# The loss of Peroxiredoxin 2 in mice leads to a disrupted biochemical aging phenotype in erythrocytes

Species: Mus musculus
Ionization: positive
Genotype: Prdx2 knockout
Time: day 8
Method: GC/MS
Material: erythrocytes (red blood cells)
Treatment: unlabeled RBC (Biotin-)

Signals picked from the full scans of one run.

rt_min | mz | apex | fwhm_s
17.43 | 279.5 | 7.0e4 | 5
17.43 | 415.1 | 1.1e5 | 4
17.43 | 77.0 | 9.4e4 | 4
17.43 | 149.0 | 9.1e4 | 6
17.43 | 145.2 | 8.8e4 | 1
17.43 | 324.3 | 7.8e4 | 2
17.43 | 72.4 | 3.5e5 | 2
17.43 | 221.1 | 2.0e5 | 15
17.45 | 204.3 | 1.0e5 | 4
17.45 | 205.7 | 1.8e5 | 3
17.45 | 356.9 | 8.2e4 | 1
17.45 | 194.2 | 7.6e4 | 2
17.45 | 251.1 | 1.2e5 | 4
17.45 | 134.6 | 8.0e4 | 2
17.45 | 117.1 | 7.4e4 | 3
17.46 | 133.3 | 1.8e5 | 3
17.46 | 340.2 | 9.2e4 | 1
17.46 | 163.1 | 7.7e4 | 2
17.47 | 205.1 | 1.6e5 | 1
17.48 | 190.3 | 1.2e5 | 2
17.48 | 356.2 | 8.5e4 | 1
17.48 | 210.0 | 8.3e4 | 3
17.48 | 401.1 | 7.0e4 | 2
17.49 | 145.9 | 7.4e4 | 3
17.50 | 268.1 | 1.1e5 | 2
17.50 | 96.1 | 2.3e5 | 13
17.50 | 429.3 | 1.6e5 | 4
17.51 | 95.7 | 1.4e5 | 1
17.51 | 328.1 | 1.0e5 | 2
17.51 | 295.1 | 8.2e4 | 1
17.52 | 81.4 | 8.5e4 | 1
17.52 | 431.2 | 7.7e4 | 5
17.52 | 87.0 | 7.7e4 | 2
17.52 | 131.2 | 7.6e4 | 2
17.52 | 179.0 | 7.1e4 | 6
17.52 | 119.0 | 1.0e5 | 2
17.53 | 343.1 | 1.6e5 | 2
17.53 | 329.1 | 9.4e4 | 1
17.53 | 356.1 | 8.0e4 | 2
17.53 | 502.9 | 7.8e4 | 2
